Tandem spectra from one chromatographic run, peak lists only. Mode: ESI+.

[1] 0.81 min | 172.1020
| m/z | rel. int. |
|---|---|
| 58.0688 | 19 |
| 67.0599 | 14 |
| 68.0509 | 24 |
| 70.0655 | 41 |
| 77.0383 | 27 |
| 79.0553 | 16 |
| 80.0457 | 16 |
| 80.0503 | 57 |
| 80.0552 | 28 |
| 81.0624 | 25 |
| 82.0656 | 62 |
| 82.0727 | 19 |
| 84.0437 | 47 |
| 84.0522 | 17 |
| 86.0974 | 34 |
| 93.0602 | 14 |
| 94.0651 | 76 |
| 95.0756 | 31 |
| 96.0813 | 100 |
| 97.0924 | 12 |
| 108.0857 | 16 |
| 112.0780 | 30 |
| 113.0830 | 57 |
| 114.0919 | 83 |
| 120.0801 | 17 |
| 121.0931 | 17 |
| 136.1134 | 15 |
| 136.1191 | 11 |

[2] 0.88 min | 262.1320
| m/z | rel. int. |
|---|---|
| 86.0360 | 5 |
| 88.0369 | 12 |
| 88.0415 | 8 |
| 96.0461 | 27 |
| 97.0329 | 21 |
| 112.0181 | 5 |
| 114.0562 | 9 |
| 114.0954 | 5 |
| 115.0401 | 13 |
| 126.0600 | 12 |
| 127.0372 | 9 |
| 130.0517 | 29 |
| 130.0641 | 17 |
| 130.0897 | 15 |
| 142.0327 | 7 |
| 144.0648 | 13 |
| 144.0717 | 5 |
| 148.0678 | 6 |
| 148.0747 | 8 |
| 156.1360 | 6 |
| 162.0731 | 8 |
| 162.0801 | 8 |
| 163.0676 | 10 |
| 171.0774 | 6 |
| 174.1538 | 5 |
| 226.1486 | 20 |
| 227.1445 | 6 |
| 244.1560 | 100 |

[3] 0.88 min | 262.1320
| m/z | rel. int. |
|---|---|
| 81.0749 | 13 |
| 86.0227 | 5 |
| 96.0426 | 10 |
| 97.0310 | 26 |
| 97.0483 | 5 |
| 97.0623 | 7 |
| 99.0550 | 7 |
| 100.9359 | 5 |
| 101.0623 | 11 |
| 112.0774 | 7 |
| 116.1140 | 6 |
| 117.0400 | 5 |
| 130.0467 | 13 |
| 144.0675 | 23 |
| 148.0714 | 9 |
| 154.0876 | 12 |
| 160.1114 | 7 |
| 162.0816 | 7 |
| 163.0874 | 6 |
| 174.1545 | 14 |
| 180.9705 | 7 |
| 202.0982 | 7 |
| 226.1439 | 14 |
| 227.1455 | 5 |
| 227.1547 | 5 |
| 244.0288 | 9 |
| 244.1575 | 100 |
| 245.1512 | 8 |

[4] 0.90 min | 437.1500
| m/z | rel. int. |
|---|---|
| 126.0534 | 25 |
| 131.0848 | 7 |
| 137.0492 | 10 |
| 138.0552 | 100 |
| 139.0603 | 13 |
| 144.0761 | 11 |
| 152.0719 | 7 |
| 162.0776 | 67 |
| 162.0899 | 13 |
| 168.0691 | 7 |
| 186.0788 | 7 |
| 186.0878 | 11 |
| 190.9596 | 7 |
| 190.9947 | 7 |
| 205.1047 | 8 |
| 218.0952 | 7 |
| 224.0982 | 9 |
| 252.0943 | 17 |
| 258.0862 | 8 |
| 258.1413 | 12 |
| 276.1441 | 11 |
| 279.0962 | 6 |
| 304.9228 | 7 |
| 320.8087 | 7 |
| 333.7038 | 9 |
| 346.8752 | 8 |
| 396.0942 | 6 |
| 398.4722 | 10 |

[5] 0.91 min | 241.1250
| m/z | rel. int. |
|---|---|
| 72.0810 | 37 |
| 80.0555 | 29 |
| 83.0255 | 48 |
| 83.0935 | 37 |
| 84.0820 | 51 |
| 102.0123 | 34 |
| 113.9912 | 26 |
| 124.0719 | 26 |
| 124.9057 | 39 |
| 126.0565 | 34 |
| 128.9663 | 30 |
| 136.0895 | 32 |
| 137.0094 | 30 |
| 138.0661 | 31 |
| 140.0510 | 29 |
| 140.0678 | 39 |
| 142.9083 | 36 |
| 149.0464 | 28 |
| 150.0953 | 42 |
| 151.0757 | 24 |
| 161.0605 | 62 |
| 162.0873 | 83 |
| 164.1129 | 26 |
| 167.0796 | 23 |
| 169.9715 | 30 |
| 182.1199 | 25 |
| 196.0917 | 32 |
| 196.1044 | 100 |

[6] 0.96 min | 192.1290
| m/z | rel. int. |
|---|---|
| 77.0442 | 7 |
| 81.0671 | 7 |
| 86.0675 | 8 |
| 86.0986 | 7 |
| 93.0383 | 13 |
| 93.0682 | 7 |
| 96.0840 | 7 |
| 97.0696 | 7 |
| 98.0204 | 8 |
| 98.0988 | 100 |
| 98.1066 | 38 |
| 99.0950 | 12 |
| 107.0481 | 13 |
| 107.0749 | 8 |
| 114.0926 | 9 |
| 116.1056 | 8 |
| 116.1108 | 7 |
| 131.0772 | 8 |
| 133.0569 | 7 |
| 134.1044 | 16 |
| 137.0316 | 7 |
| 146.0925 | 11 |
| 147.0245 | 9 |
| 147.0876 | 12 |
| 156.1423 | 12 |
| 164.0724 | 8 |
| 175.1564 | 14 |
| 177.0457 | 11 |

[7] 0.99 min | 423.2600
| m/z | rel. int. |
|---|---|
| 83.0706 | 5 |
| 106.0649 | 5 |
| 116.0748 | 21 |
| 128.1145 | 5 |
| 142.1061 | 10 |
| 144.9854 | 4 |
| 158.1063 | 10 |
| 172.1382 | 9 |
| 174.0549 | 5 |
| 176.0790 | 12 |
| 210.0461 | 10 |
| 216.1345 | 38 |
| 216.1443 | 100 |
| 219.0188 | 9 |
| 231.1127 | 6 |
| 244.1646 | 6 |
| 253.0987 | 7 |
| 260.0731 | 6 |
| 261.7925 | 14 |
| 264.0667 | 5 |
| 265.1130 | 6 |
| 274.1787 | 10 |
| 292.0953 | 5 |
| 304.9699 | 4 |
| 320.2007 | 5 |
| 347.9747 | 4 |
| 361.2462 | 8 |
| 406.2036 | 5 |

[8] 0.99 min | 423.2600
| m/z | rel. int. |
|---|---|
| 128.0572 | 6 |
| 128.1095 | 10 |
| 142.1004 | 41 |
| 146.1114 | 7 |
| 158.0972 | 16 |
| 163.1114 | 7 |
| 173.0942 | 7 |
| 176.0665 | 8 |
| 206.0857 | 9 |
| 207.0936 | 11 |
| 216.1311 | 33 |
| 216.1432 | 100 |
| 217.1458 | 20 |
| 219.1177 | 7 |
| 237.0447 | 8 |
| 244.1559 | 30 |
| 259.1068 | 11 |
| 263.9520 | 24 |
| 266.0365 | 6 |
| 274.1851 | 7 |
| 290.7302 | 16 |
| 320.2169 | 11 |
| 325.0590 | 11 |
| 332.9594 | 8 |
| 333.1184 | 7 |
| 346.9971 | 7 |
| 363.1656 | 9 |
| 379.0739 | 13 |

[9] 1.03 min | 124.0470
| m/z | rel. int. |
|---|---|
| 55.0547 | 19 |
| 67.0437 | 9 |
| 77.0410 | 35 |
| 78.0330 | 8 |
| 78.0411 | 8 |
| 79.0180 | 8 |
| 79.0564 | 22 |
| 79.0617 | 8 |
| 80.0490 | 99 |
| 80.0576 | 44 |
| 81.0332 | 11 |
| 81.0582 | 100 |
| 82.0670 | 20 |
| 90.0391 | 13 |
| 94.0665 | 50 |
| 95.0732 | 7 |
| 96.0455 | 8 |
| 96.0790 | 8 |
| 96.0905 | 20 |
| 106.0755 | 8 |
| 107.0741 | 14 |
| 108.0418 | 8 |
| 108.0479 | 24 |
| 109.0523 | 44 |
| 122.0703 | 33 |

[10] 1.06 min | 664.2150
| m/z | rel. int. |
|---|---|
| 102.0535 | 13 |
| 102.0580 | 8 |
| 201.0839 | 5 |
| 213.0844 | 4 |
| 231.0904 | 5 |
| 241.0856 | 44 |
| 242.0831 | 9 |
| 246.1469 | 6 |
| 259.0945 | 100 |
| 260.0982 | 4 |
| 260.1093 | 5 |
| 277.1079 | 10 |
| 316.0739 | 5 |
| 352.1121 | 16 |
| 362.8119 | 7 |
| 370.1190 | 29 |
| 388.1176 | 4 |
| 388.1391 | 32 |
| 394.9310 | 5 |
| 396.9968 | 5 |
| 405.9699 | 6 |
| 406.1441 | 11 |
| 463.1492 | 6 |
| 499.1710 | 11 |
| 502.0462 | 5 |
| 517.1727 | 5 |
| 601.9616 | 5 |
| 605.2355 | 5 |

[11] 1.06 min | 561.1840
| m/z | rel. int. |
|---|---|
| 231.1434 | 28 |
| 244.0918 | 59 |
| 250.0806 | 57 |
| 269.0357 | 30 |
| 269.0943 | 25 |
| 325.1319 | 28 |
| 341.1016 | 25 |
| 351.1213 | 32 |
| 354.9931 | 41 |
| 417.1487 | 31 |
| 426.2160 | 43 |
| 428.1620 | 23 |
| 443.0811 | 25 |
| 446.1880 | 23 |
| 447.8784 | 28 |
| 451.0605 | 22 |
| 471.1522 | 58 |
| 471.1817 | 83 |
| 472.1894 | 82 |
| 474.1847 | 25 |
| 480.9381 | 26 |
| 490.1790 | 22 |
| 501.1779 | 100 |
| 543.1049 | 25 |
| 544.0779 | 27 |
| 544.1622 | 25 |

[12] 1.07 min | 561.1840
| m/z | rel. int. |
|---|---|
| 139.0600 | 28 |
| 177.1043 | 31 |
| 207.0712 | 30 |
| 217.9958 | 32 |
| 237.0113 | 26 |
| 244.0768 | 26 |
| 244.0858 | 42 |
| 249.0132 | 81 |
| 250.0811 | 25 |
| 250.0915 | 25 |
| 252.1025 | 49 |
| 253.0771 | 25 |
| 268.1033 | 32 |
| 269.0799 | 37 |
| 296.0731 | 25 |
| 316.0763 | 26 |
| 356.0298 | 30 |
| 357.9937 | 25 |
| 368.1593 | 52 |
| 377.4159 | 42 |
| 400.1906 | 26 |
| 418.1322 | 37 |
| 428.1734 | 33 |
| 429.1906 | 31 |
| 454.1394 | 36 |
| 471.1536 | 100 |
| 471.1839 | 90 |
| 501.1718 | 27 |

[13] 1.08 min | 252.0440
| m/z | rel. int. |
|---|---|
| 107.0448 | 7 |
| 109.0801 | 8 |
| 115.0499 | 13 |
| 119.0382 | 19 |
| 133.0721 | 7 |
| 135.0647 | 12 |
| 135.0734 | 16 |
| 136.0605 | 19 |
| 136.0658 | 7 |
| 137.0485 | 13 |
| 144.9951 | 7 |
| 148.0608 | 31 |
| 148.9094 | 11 |
| 149.0675 | 7 |
| 151.0381 | 13 |
| 156.0332 | 11 |
| 160.0623 | 8 |
| 162.0793 | 100 |
| 162.9812 | 7 |
| 163.0740 | 7 |
| 164.1085 | 9 |
| 166.0748 | 10 |
| 188.0494 | 14 |
| 188.0636 | 37 |
| 189.0539 | 9 |
| 189.0634 | 8 |
| 192.0560 | 22 |
| 192.0668 | 10 |

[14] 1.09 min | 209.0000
| m/z | rel. int. |
|---|---|
| 69.0111 | 8 |
| 77.0114 | 5 |
| 77.0164 | 8 |
| 93.0088 | 48 |
| 108.0189 | 7 |
| 120.0201 | 100 |
| 163.0233 | 62 |
| 163.0319 | 48 |
| 164.0735 | 5 |
| 192.1147 | 4 |

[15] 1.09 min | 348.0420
| m/z | rel. int. |
|---|---|
| 109.0474 | 5 |
| 112.0803 | 5 |
| 114.0536 | 6 |
| 129.0584 | 5 |
| 136.0621 | 100 |
| 138.0597 | 6 |
| 151.0681 | 4 |
| 164.0365 | 7 |
| 187.1001 | 6 |
| 189.9510 | 4 |
| 211.0231 | 4 |
| 213.1075 | 5 |
| 235.9585 | 10 |
| 235.9675 | 15 |
| 254.0385 | 6 |
| 273.1541 | 6 |
| 330.1989 | 5 |

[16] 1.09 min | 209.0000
| m/z | rel. int. |
|---|---|
| 77.0126 | 18 |
| 77.0173 | 6 |
| 93.0100 | 56 |
| 108.0209 | 16 |
| 120.0193 | 100 |
| 135.0312 | 5 |
| 136.0135 | 5 |
| 163.0256 | 86 |
| 164.0152 | 5 |
| 164.0292 | 7 |
| 164.0766 | 4 |
| 191.0229 | 5 |

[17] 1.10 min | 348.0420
| m/z | rel. int. |
|---|---|
| 84.0376 | 5 |
| 97.0203 | 5 |
| 135.0564 | 5 |
| 136.0628 | 100 |
| 137.0598 | 8 |
| 138.0637 | 4 |
| 141.0248 | 4 |
| 144.0690 | 5 |
| 148.9918 | 7 |
| 150.0639 | 4 |
| 152.0558 | 6 |
| 157.0574 | 15 |
| 158.9960 | 9 |
| 164.0859 | 5 |
| 171.0350 | 14 |
| 173.1333 | 6 |
| 196.0958 | 4 |
| 216.9666 | 6 |
| 218.9259 | 5 |
| 227.0712 | 6 |
| 227.9874 | 4 |
| 230.0834 | 5 |
| 235.0202 | 5 |
| 235.9650 | 29 |
| 242.1044 | 6 |
| 261.0392 | 5 |
| 306.1280 | 4 |
| 315.1361 | 4 |

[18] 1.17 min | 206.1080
| m/z | rel. int. |
|---|---|
| 70.0722 | 6 |
| 81.0544 | 12 |
| 84.0508 | 5 |
| 90.0557 | 7 |
| 90.0626 | 6 |
| 92.0585 | 5 |
| 99.0962 | 6 |
| 101.0583 | 5 |
| 116.1062 | 7 |
| 117.0763 | 11 |
| 118.0593 | 8 |
| 121.0291 | 5 |
| 126.0931 | 84 |
| 127.0912 | 6 |
| 132.0500 | 5 |
| 133.0721 | 14 |
| 144.1016 | 100 |
| 145.0930 | 8 |
| 145.1086 | 10 |
| 146.1137 | 12 |
| 147.0994 | 5 |
| 162.0922 | 6 |
| 170.9694 | 6 |
| 174.0877 | 27 |
| 188.1158 | 7 |
| 188.1357 | 9 |
| 189.1028 | 5 |
| 192.0952 | 11 |

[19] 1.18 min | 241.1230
| m/z | rel. int. |
|---|---|
| 58.0645 | 14 |
| 84.0424 | 6 |
| 84.0758 | 14 |
| 84.0808 | 15 |
| 84.0866 | 22 |
| 87.0999 | 18 |
| 98.0932 | 12 |
| 98.1003 | 29 |
| 109.0518 | 6 |
| 111.0518 | 8 |
| 112.0259 | 7 |
| 116.0787 | 6 |
| 126.0557 | 6 |
| 128.1059 | 32 |
| 128.1115 | 9 |
| 136.9409 | 7 |
| 139.0410 | 7 |
| 144.1024 | 33 |
| 151.0997 | 6 |
| 155.0211 | 9 |
| 170.0804 | 6 |
| 180.1313 | 7 |
| 181.0156 | 10 |
| 195.0835 | 9 |
| 196.0993 | 100 |
| 206.0125 | 7 |
| 224.1422 | 6 |
| 237.0674 | 7 |

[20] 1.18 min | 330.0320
| m/z | rel. int. |
|---|---|
| 83.0840 | 9 |
| 84.0797 | 6 |
| 113.0555 | 5 |
| 118.0688 | 5 |
| 118.0859 | 5 |
| 119.0324 | 10 |
| 119.0397 | 8 |
| 124.0463 | 6 |
| 124.0512 | 5 |
| 128.9973 | 6 |
| 136.0609 | 100 |
| 136.0679 | 47 |
| 141.0652 | 6 |
| 146.1176 | 6 |
| 147.0645 | 6 |
| 147.0758 | 6 |
| 177.1301 | 5 |
| 181.0687 | 6 |
| 183.0740 | 5 |
| 187.0516 | 6 |
| 194.0449 | 8 |
| 215.9792 | 6 |
| 217.1627 | 40 |
| 225.0986 | 7 |
| 236.9465 | 7 |
| 259.0645 | 6 |
| 285.1833 | 8 |
| 312.0509 | 9 |

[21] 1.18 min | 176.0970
| m/z | rel. int. |
|---|---|
| 56.0488 | 5 |
| 59.0501 | 5 |
| 70.0671 | 13 |
| 72.0504 | 10 |
| 74.0580 | 6 |
| 77.0376 | 5 |
| 78.9986 | 8 |
| 79.0541 | 18 |
| 81.0703 | 5 |
| 81.0782 | 5 |
| 82.0651 | 5 |
| 90.0412 | 6 |
| 96.0836 | 11 |
| 98.0982 | 100 |
| 99.0982 | 6 |
| 100.1102 | 5 |
| 101.0594 | 6 |
| 105.0737 | 11 |
| 107.0485 | 5 |
| 116.9775 | 15 |
| 116.9875 | 14 |
| 117.0543 | 9 |
| 121.0295 | 6 |
| 124.9018 | 5 |
| 125.1218 | 8 |
| 130.0638 | 6 |
| 131.0586 | 10 |
| 149.0772 | 7 |

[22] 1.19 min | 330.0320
| m/z | rel. int. |
|---|---|
| 97.0328 | 10 |
| 98.9827 | 4 |
| 110.0575 | 4 |
| 136.0621 | 100 |
| 136.0709 | 16 |
| 137.0588 | 11 |
| 141.0651 | 6 |
| 157.0248 | 11 |
| 166.0167 | 5 |
| 189.0541 | 6 |
| 204.0853 | 4 |
| 241.1095 | 4 |

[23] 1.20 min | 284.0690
| m/z | rel. int. |
|---|---|
| 81.0436 | 7 |
| 83.9494 | 5 |
| 100.0755 | 5 |
| 103.0294 | 13 |
| 112.0592 | 4 |
| 124.0382 | 6 |
| 132.0707 | 7 |
| 134.0511 | 6 |
| 135.0251 | 6 |
| 135.0317 | 11 |
| 137.0359 | 5 |
| 139.0751 | 4 |
| 141.9786 | 5 |
| 142.0819 | 5 |
| 146.0964 | 5 |
| 152.0555 | 100 |
| 152.0664 | 23 |
| 153.0596 | 8 |
| 153.0698 | 4 |
| 154.0481 | 5 |
| 168.0995 | 8 |
| 174.9701 | 4 |
| 181.0738 | 6 |
| 182.0843 | 4 |
| 191.0011 | 5 |
| 224.1589 | 6 |

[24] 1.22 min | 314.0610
| m/z | rel. int. |
|---|---|
| 75.9999 | 5 |
| 89.0672 | 8 |
| 97.0299 | 34 |
| 98.0612 | 5 |
| 100.1108 | 13 |
| 114.0504 | 5 |
| 124.0109 | 6 |
| 136.0618 | 100 |
| 137.0330 | 5 |
| 137.0947 | 5 |
| 138.0682 | 6 |
| 138.1321 | 5 |
| 144.0703 | 21 |
| 149.0757 | 6 |
| 167.1331 | 8 |
| 179.0384 | 6 |
| 182.0801 | 6 |
| 185.0378 | 6 |
| 198.1163 | 5 |
| 205.0533 | 10 |
| 207.1246 | 10 |
| 208.0920 | 6 |
| 226.0355 | 8 |
| 231.0510 | 7 |
| 231.9045 | 6 |
| 248.9897 | 5 |
| 254.0565 | 7 |
| 257.1529 | 14 |

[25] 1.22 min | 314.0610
| m/z | rel. int. |
|---|---|
| 96.0804 | 9 |
| 97.0303 | 23 |
| 98.0635 | 4 |
| 114.0989 | 5 |
| 118.0593 | 4 |
| 121.0756 | 5 |
| 126.1026 | 5 |
| 136.0624 | 100 |
| 136.0877 | 4 |
| 137.0639 | 10 |
| 144.0651 | 33 |
| 148.0607 | 8 |
| 148.0672 | 15 |
| 155.9977 | 7 |
| 164.0526 | 19 |
| 220.0886 | 6 |
| 239.1526 | 5 |
| 252.0827 | 4 |
| 268.0554 | 10 |
| 268.1413 | 5 |
| 296.6740 | 5 |

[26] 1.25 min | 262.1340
| m/z | rel. int. |
|---|---|
| 70.0656 | 13 |
| 94.0404 | 6 |
| 96.0436 | 43 |
| 97.0306 | 11 |
| 100.0439 | 8 |
| 106.9230 | 5 |
| 112.1119 | 5 |
| 112.1194 | 5 |
| 114.0893 | 8 |
| 115.0398 | 12 |
| 116.0446 | 7 |
| 116.0538 | 6 |
| 130.0489 | 32 |
| 130.0927 | 13 |
| 144.0639 | 23 |
| 144.0705 | 9 |
| 156.1395 | 11 |
| 156.1560 | 7 |
| 158.0816 | 7 |
| 162.0789 | 32 |
| 173.0803 | 6 |
| 174.1461 | 23 |
| 178.1237 | 15 |
| 216.1627 | 6 |
| 226.1431 | 12 |
| 244.1542 | 100 |
| 245.1539 | 17 |
| 245.1638 | 17 |

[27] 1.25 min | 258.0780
| m/z | rel. int. |
|---|---|
| 67.0445 | 5 |
| 69.0684 | 10 |
| 73.0483 | 5 |
| 84.0412 | 6 |
| 86.0631 | 6 |
| 93.0766 | 9 |
| 99.0462 | 6 |
| 100.0300 | 11 |
| 111.0495 | 15 |
| 113.0020 | 8 |
| 114.0667 | 44 |
| 114.0886 | 28 |
| 114.0972 | 11 |
| 115.0502 | 6 |
| 116.9765 | 6 |
| 118.0525 | 9 |
| 121.0903 | 6 |
| 127.0531 | 12 |
| 138.0442 | 6 |
| 143.0780 | 19 |
| 160.0653 | 27 |
| 160.0731 | 100 |
| 171.0186 | 15 |
| 175.1555 | 6 |
| 184.1324 | 7 |
| 194.9416 | 15 |
| 228.0712 | 6 |
| 249.0037 | 6 |

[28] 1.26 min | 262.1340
| m/z | rel. int. |
|---|---|
| 69.0332 | 19 |
| 83.0896 | 8 |
| 96.0504 | 17 |
| 98.9796 | 8 |
| 100.1153 | 9 |
| 112.1124 | 8 |
| 127.0405 | 12 |
| 130.0468 | 8 |
| 130.0834 | 10 |
| 138.1330 | 10 |
| 140.9690 | 7 |
| 144.0630 | 17 |
| 144.0704 | 14 |
| 145.0475 | 9 |
| 154.0835 | 6 |
| 155.0460 | 7 |
| 156.1349 | 10 |
| 158.9908 | 11 |
| 158.9999 | 6 |
| 162.0762 | 20 |
| 174.0940 | 8 |
| 203.0881 | 7 |
| 204.0785 | 7 |
| 226.1416 | 8 |
| 226.1524 | 11 |
| 227.1544 | 11 |
| 244.1533 | 100 |
| 245.1603 | 14 |

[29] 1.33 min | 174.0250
| m/z | rel. int. |
|---|---|
| 69.0303 | 5 |
| 71.0693 | 5 |
| 73.9881 | 6 |
| 81.0611 | 5 |
| 91.0532 | 9 |
| 91.9424 | 6 |
| 92.0559 | 4 |
| 92.9020 | 6 |
| 93.0310 | 7 |
| 96.0458 | 8 |
| 98.0926 | 5 |
| 98.1013 | 5 |
| 103.0545 | 12 |
| 104.0463 | 4 |
| 118.0593 | 5 |
| 119.0684 | 5 |
| 128.0483 | 9 |
| 129.0542 | 16 |
| 130.0650 | 44 |
| 130.0736 | 7 |
| 131.0715 | 6 |
| 146.0606 | 100 |
| 147.0709 | 6 |

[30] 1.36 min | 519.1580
| m/z | rel. int. |
|---|---|
| 114.0357 | 14 |
| 198.0687 | 12 |
| 209.0608 | 9 |
| 226.0654 | 46 |
| 226.0820 | 18 |
| 244.0805 | 63 |
| 255.1033 | 9 |
| 271.0141 | 12 |
| 300.1037 | 17 |
| 316.0900 | 22 |
| 316.1033 | 72 |
| 346.1231 | 10 |
| 357.2141 | 9 |
| 360.0999 | 17 |
| 371.1194 | 11 |
| 397.9740 | 9 |
| 411.1468 | 19 |
| 429.1377 | 52 |
| 429.1555 | 85 |
| 429.1770 | 19 |
| 430.1418 | 14 |
| 447.1576 | 100 |
| 447.1920 | 21 |
| 448.1706 | 51 |
| 460.9899 | 9 |
| 466.0011 | 10 |
| 501.1747 | 45 |
| 502.1183 | 12 |

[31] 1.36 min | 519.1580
| m/z | rel. int. |
|---|---|
| 171.1133 | 5 |
| 208.0542 | 12 |
| 219.0247 | 4 |
| 244.0798 | 29 |
| 277.0596 | 5 |
| 316.1023 | 59 |
| 317.1157 | 8 |
| 351.1128 | 8 |
| 369.9558 | 11 |
| 400.0784 | 5 |
| 404.9332 | 4 |
| 429.1412 | 26 |
| 430.0062 | 5 |
| 447.1653 | 100 |
| 448.1789 | 8 |
| 501.1610 | 10 |
| 501.1810 | 23 |

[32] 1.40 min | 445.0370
| m/z | rel. int. |
|---|---|
| 100.1198 | 5 |
| 120.9526 | 4 |
| 126.0837 | 5 |
| 135.0211 | 5 |
| 152.0598 | 6 |
| 184.0360 | 9 |
| 188.0334 | 6 |
| 194.9898 | 5 |
| 207.0275 | 4 |
| 211.0327 | 5 |
| 215.1402 | 4 |
| 225.0822 | 6 |
| 243.0163 | 5 |
| 245.8548 | 6 |
| 252.9866 | 20 |
| 253.0001 | 100 |
| 255.1393 | 5 |
| 258.1117 | 5 |
| 259.0164 | 5 |
| 266.0662 | 5 |
| 273.9492 | 5 |
| 274.9390 | 5 |
| 311.1972 | 6 |
| 329.9575 | 9 |
| 342.1633 | 11 |
| 351.0062 | 11 |
| 410.1182 | 5 |
| 427.0242 | 5 |

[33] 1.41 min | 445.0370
| m/z | rel. int. |
|---|---|
| 113.1089 | 5 |
| 122.9756 | 5 |
| 129.1023 | 7 |
| 147.9983 | 18 |
| 153.0697 | 6 |
| 156.0865 | 5 |
| 156.9227 | 5 |
| 177.1010 | 5 |
| 191.0001 | 5 |
| 198.0869 | 18 |
| 207.0457 | 6 |
| 209.0026 | 5 |
| 213.0060 | 6 |
| 225.0894 | 5 |
| 227.0551 | 6 |
| 251.0220 | 6 |
| 252.9999 | 100 |
| 280.1047 | 10 |
| 311.1315 | 6 |
| 313.0990 | 8 |
| 317.0215 | 5 |
| 329.1811 | 6 |
| 332.1335 | 5 |
| 347.0006 | 6 |
| 353.8827 | 7 |
| 370.0528 | 5 |
| 385.2491 | 5 |
| 427.1725 | 14 |

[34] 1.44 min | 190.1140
| m/z | rel. int. |
|---|---|
| 81.0584 | 5 |
| 98.0926 | 4 |
| 104.0715 | 41 |
| 104.0839 | 21 |
| 110.0986 | 5 |
| 114.0951 | 8 |
| 114.0996 | 20 |
| 117.0677 | 15 |
| 128.1066 | 100 |
| 129.1035 | 5 |
| 129.1081 | 11 |
| 130.0662 | 4 |
| 132.1013 | 4 |
| 147.0922 | 7 |
| 150.0952 | 4 |
| 172.1250 | 5 |

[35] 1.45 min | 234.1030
| m/z | rel. int. |
|---|---|
| 71.0923 | 6 |
| 73.0296 | 4 |
| 73.0330 | 10 |
| 98.0964 | 100 |
| 99.1050 | 14 |
| 101.0236 | 36 |
| 101.0635 | 5 |
| 116.1065 | 10 |
| 122.0341 | 11 |
| 138.0973 | 4 |
| 156.1441 | 5 |
| 174.1110 | 5 |
| 175.0962 | 5 |

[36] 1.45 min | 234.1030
| m/z | rel. int. |
|---|---|
| 70.0658 | 7 |
| 73.0285 | 7 |
| 74.0348 | 5 |
| 79.0588 | 9 |
| 84.0364 | 9 |
| 95.0519 | 4 |
| 98.0956 | 100 |
| 98.1040 | 36 |
| 99.1031 | 6 |
| 101.0231 | 60 |
| 101.0333 | 13 |
| 107.0620 | 6 |
| 110.0916 | 4 |
| 115.0681 | 6 |
| 116.0975 | 6 |
| 116.1044 | 20 |
| 129.0662 | 5 |
| 134.1242 | 5 |
| 136.0209 | 6 |
| 139.0089 | 7 |
| 146.0593 | 4 |
| 148.0854 | 6 |
| 156.1437 | 4 |
| 174.1005 | 4 |
| 174.1151 | 9 |
| 175.0513 | 5 |
| 175.0753 | 4 |
| 181.1008 | 5 |

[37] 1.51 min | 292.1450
| m/z | rel. int. |
|---|---|
| 55.0513 | 5 |
| 68.0504 | 7 |
| 70.0634 | 5 |
| 83.0844 | 9 |
| 83.0888 | 13 |
| 85.0315 | 4 |
| 100.1117 | 100 |
| 101.0247 | 4 |
| 101.1183 | 10 |
| 116.0474 | 7 |
| 122.0921 | 7 |
| 123.0430 | 5 |
| 125.0649 | 6 |
| 133.0433 | 4 |
| 133.1047 | 4 |
| 136.1178 | 8 |
| 154.0549 | 9 |
| 155.0403 | 4 |
| 160.0829 | 10 |
| 172.0943 | 4 |
| 176.0723 | 6 |
| 183.0324 | 5 |
| 194.1512 | 13 |
| 196.1375 | 7 |
| 205.9632 | 4 |
| 206.1143 | 5 |
| 233.0919 | 5 |
| 274.1648 | 5 |

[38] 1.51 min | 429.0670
| m/z | rel. int. |
|---|---|
| 100.1111 | 11 |
| 111.0564 | 8 |
| 114.0962 | 5 |
| 121.0273 | 5 |
| 136.9976 | 4 |
| 160.9801 | 4 |
| 160.9916 | 5 |
| 177.0950 | 9 |
| 190.9884 | 5 |
| 191.0049 | 5 |
| 218.1214 | 6 |
| 219.0230 | 18 |
| 225.0229 | 9 |
| 234.0150 | 5 |
| 236.8962 | 5 |
| 237.0158 | 12 |
| 237.0368 | 100 |
| 238.0289 | 5 |
| 238.0368 | 5 |
| 238.0493 | 7 |
| 245.0357 | 5 |
| 247.9997 | 4 |
| 256.9874 | 5 |
| 271.3299 | 5 |
| 288.9865 | 6 |
| 324.9354 | 4 |
| 328.1161 | 4 |
| 381.0507 | 9 |

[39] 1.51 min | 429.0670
| m/z | rel. int. |
|---|---|
| 100.1090 | 8 |
| 183.1091 | 4 |
| 203.0456 | 5 |
| 219.0254 | 12 |
| 220.9340 | 4 |
| 226.9956 | 4 |
| 236.0654 | 5 |
| 237.0378 | 100 |
| 253.1391 | 6 |
| 263.9176 | 18 |
| 345.1782 | 5 |
| 352.9892 | 5 |
| 383.8114 | 4 |
| 384.1176 | 5 |

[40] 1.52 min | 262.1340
| m/z | rel. int. |
|---|---|
| 56.0573 | 6 |
| 85.0323 | 5 |
| 96.0536 | 5 |
| 97.0309 | 12 |
| 127.0375 | 7 |
| 127.0459 | 17 |
| 130.0519 | 6 |
| 143.1200 | 4 |
| 144.0604 | 9 |
| 144.0711 | 25 |
| 145.0521 | 11 |
| 156.1363 | 4 |
| 162.0718 | 6 |
| 162.0816 | 18 |
| 226.1464 | 5 |
| 244.1561 | 100 |
| 245.1512 | 6 |
| 245.1666 | 9 |

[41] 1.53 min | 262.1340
| m/z | rel. int. |
|---|---|
| 96.0423 | 5 |
| 96.0492 | 8 |
| 97.0204 | 6 |
| 97.0282 | 24 |
| 112.1188 | 10 |
| 118.0542 | 4 |
| 126.0611 | 4 |
| 127.0395 | 15 |
| 130.0474 | 10 |
| 130.0609 | 8 |
| 144.0625 | 12 |
| 144.0701 | 15 |
| 145.0805 | 4 |
| 155.0028 | 5 |
| 156.1341 | 8 |
| 174.1485 | 9 |
| 178.1313 | 8 |
| 226.1460 | 17 |
| 244.1285 | 7 |
| 244.1552 | 100 |
| 245.1541 | 7 |
| 245.1670 | 14 |

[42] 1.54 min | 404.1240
| m/z | rel. int. |
|---|---|
| 100.1118 | 66 |
| 118.0837 | 25 |
| 121.0343 | 42 |
| 130.0510 | 33 |
| 131.0504 | 29 |
| 132.0402 | 27 |
| 167.0978 | 32 |
| 169.0221 | 41 |
| 178.0102 | 49 |
| 192.0624 | 27 |
| 208.9483 | 29 |
| 209.0115 | 29 |
| 214.9252 | 32 |
| 223.9734 | 27 |
| 224.9783 | 29 |
| 229.0103 | 29 |
| 235.0629 | 34 |
| 237.0166 | 40 |
| 237.0277 | 33 |
| 255.9913 | 27 |
| 259.0184 | 27 |
| 287.1148 | 100 |
| 288.0986 | 30 |
| 289.0479 | 29 |
| 310.0244 | 33 |
| 347.0682 | 33 |
| 361.1488 | 38 |
| 384.2607 | 32 |

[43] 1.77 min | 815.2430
| m/z | rel. int. |
|---|---|
| 204.0337 | 5 |
| 266.0597 | 8 |
| 367.1414 | 8 |
| 399.0657 | 7 |
| 506.1070 | 6 |
| 560.2427 | 7 |
| 600.0251 | 9 |
| 661.4924 | 6 |
| 665.9709 | 17 |
| 682.0658 | 7 |
| 717.1069 | 5 |
| 724.0574 | 7 |
| 779.2774 | 6 |
| 797.0419 | 6 |
| 815.2437 | 100 |

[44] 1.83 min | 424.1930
| m/z | rel. int. |
|---|---|
| 108.0798 | 5 |
| 120.0794 | 6 |
| 144.0599 | 6 |
| 171.0646 | 10 |
| 195.9968 | 7 |
| 217.0556 | 6 |
| 244.1557 | 100 |
| 245.1646 | 20 |
| 252.9702 | 6 |
| 262.1602 | 10 |
| 262.1748 | 6 |
| 285.0811 | 5 |
| 286.0629 | 5 |
| 287.0860 | 5 |
| 319.0795 | 7 |
| 322.1655 | 6 |
| 326.0712 | 9 |
| 329.1331 | 5 |
| 347.1329 | 6 |
| 355.1363 | 9 |
| 364.1129 | 6 |
| 365.2788 | 9 |
| 367.1600 | 12 |
| 406.2214 | 31 |
| 407.1940 | 6 |

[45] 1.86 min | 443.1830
| m/z | rel. int. |
|---|---|
| 98.0595 | 41 |
| 102.0636 | 64 |
| 120.0513 | 26 |
| 123.9381 | 24 |
| 124.0393 | 38 |
| 139.0764 | 27 |
| 152.0521 | 24 |
| 169.9881 | 35 |
| 192.9872 | 54 |
| 202.0862 | 24 |
| 208.0685 | 27 |
| 220.0273 | 37 |
| 228.0067 | 58 |
| 236.0413 | 37 |
| 244.1601 | 28 |
| 247.3073 | 30 |
| 252.1026 | 27 |
| 259.0959 | 27 |
| 276.1735 | 35 |
| 281.1650 | 100 |
| 282.1580 | 26 |
| 291.0945 | 28 |
| 326.0235 | 32 |
| 341.0336 | 30 |
| 362.1680 | 53 |
| 368.0933 | 49 |
| 383.1559 | 31 |
| 397.1910 | 27 |

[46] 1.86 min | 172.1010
| m/z | rel. int. |
|---|---|
| 71.9335 | 10 |
| 72.9377 | 29 |
| 77.0421 | 26 |
| 79.0505 | 8 |
| 80.0456 | 8 |
| 84.9644 | 12 |
| 88.0117 | 8 |
| 89.9386 | 20 |
| 89.9429 | 11 |
| 90.8975 | 13 |
| 90.9785 | 17 |
| 94.0636 | 7 |
| 94.0681 | 13 |
| 96.0822 | 100 |
| 104.0466 | 8 |
| 105.0669 | 11 |
| 112.1138 | 8 |
| 112.9588 | 16 |
| 114.0876 | 74 |
| 114.0943 | 89 |
| 118.0612 | 10 |
| 122.9787 | 9 |
| 127.0528 | 9 |
| 131.0579 | 22 |

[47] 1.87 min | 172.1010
| m/z | rel. int. |
|---|---|
| 59.0492 | 13 |
| 71.9295 | 18 |
| 72.9347 | 5 |
| 72.9404 | 10 |
| 79.0607 | 8 |
| 80.0646 | 7 |
| 81.0546 | 6 |
| 81.0715 | 4 |
| 82.0677 | 6 |
| 84.0424 | 5 |
| 84.0806 | 6 |
| 88.0114 | 6 |
| 89.9384 | 5 |
| 89.9459 | 5 |
| 90.9060 | 8 |
| 94.0682 | 8 |
| 96.0821 | 23 |
| 96.0880 | 16 |
| 100.0312 | 5 |
| 103.0466 | 5 |
| 112.9557 | 20 |
| 114.0942 | 100 |
| 114.9963 | 5 |
| 132.0704 | 22 |
| 145.0512 | 6 |
| 157.0834 | 4 |

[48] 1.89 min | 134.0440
| m/z | rel. int. |
|---|---|
| 75.0043 | 13 |
| 77.0365 | 17 |
| 77.0443 | 28 |
| 79.0548 | 100 |
| 79.0597 | 28 |
| 81.0710 | 52 |
| 91.0551 | 31 |
| 92.0533 | 5 |
| 93.0492 | 7 |
| 116.0488 | 7 |
| 118.0635 | 6 |

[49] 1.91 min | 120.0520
| m/z | rel. int. |
|---|---|
| 77.0406 | 100 |
| 78.0475 | 11 |
| 91.0564 | 38 |
| 94.0671 | 5 |
| 102.0485 | 10 |
| 103.0551 | 43 |
| 103.0613 | 12 |
| 118.0653 | 5 |

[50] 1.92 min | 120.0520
| m/z | rel. int. |
|---|---|
| 51.0231 | 5 |
| 65.0414 | 6 |
| 77.0389 | 75 |
| 80.0626 | 6 |
| 91.0533 | 13 |
| 91.0581 | 26 |
| 92.0572 | 5 |
| 93.0545 | 5 |
| 93.0711 | 6 |
| 102.0459 | 10 |
| 102.0504 | 10 |
| 103.0530 | 100 |
| 103.0599 | 62 |
| 104.0503 | 10 |
| 104.0584 | 34 |
| 105.0584 | 7 |
| 118.0658 | 27 |

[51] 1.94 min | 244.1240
| m/z | rel. int. |
|---|---|
| 55.0552 | 21 |
| 55.0605 | 18 |
| 70.0659 | 17 |
| 72.0466 | 16 |
| 81.0347 | 17 |
| 83.0885 | 27 |
| 84.0422 | 12 |
| 85.0291 | 15 |
| 96.0457 | 41 |
| 96.0814 | 11 |
| 97.0268 | 80 |
| 97.0347 | 100 |
| 98.0969 | 21 |
| 109.0692 | 11 |
| 112.1094 | 18 |
| 114.0544 | 11 |
| 114.0910 | 16 |
| 115.0377 | 34 |
| 115.0443 | 14 |
| 124.1118 | 8 |
| 127.0335 | 15 |
| 127.0403 | 25 |
| 144.0664 | 90 |
| 145.0489 | 22 |
| 153.0780 | 9 |
| 162.0740 | 14 |
| 162.0844 | 13 |
| 226.1434 | 12 |

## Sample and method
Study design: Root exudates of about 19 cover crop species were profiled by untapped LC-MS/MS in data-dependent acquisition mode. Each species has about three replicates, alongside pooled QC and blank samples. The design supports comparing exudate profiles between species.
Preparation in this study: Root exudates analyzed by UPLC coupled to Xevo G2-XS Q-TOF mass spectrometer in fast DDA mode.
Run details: run type: pooled QC
Project: CoverCrop RootExudates LCMS/MS DDA
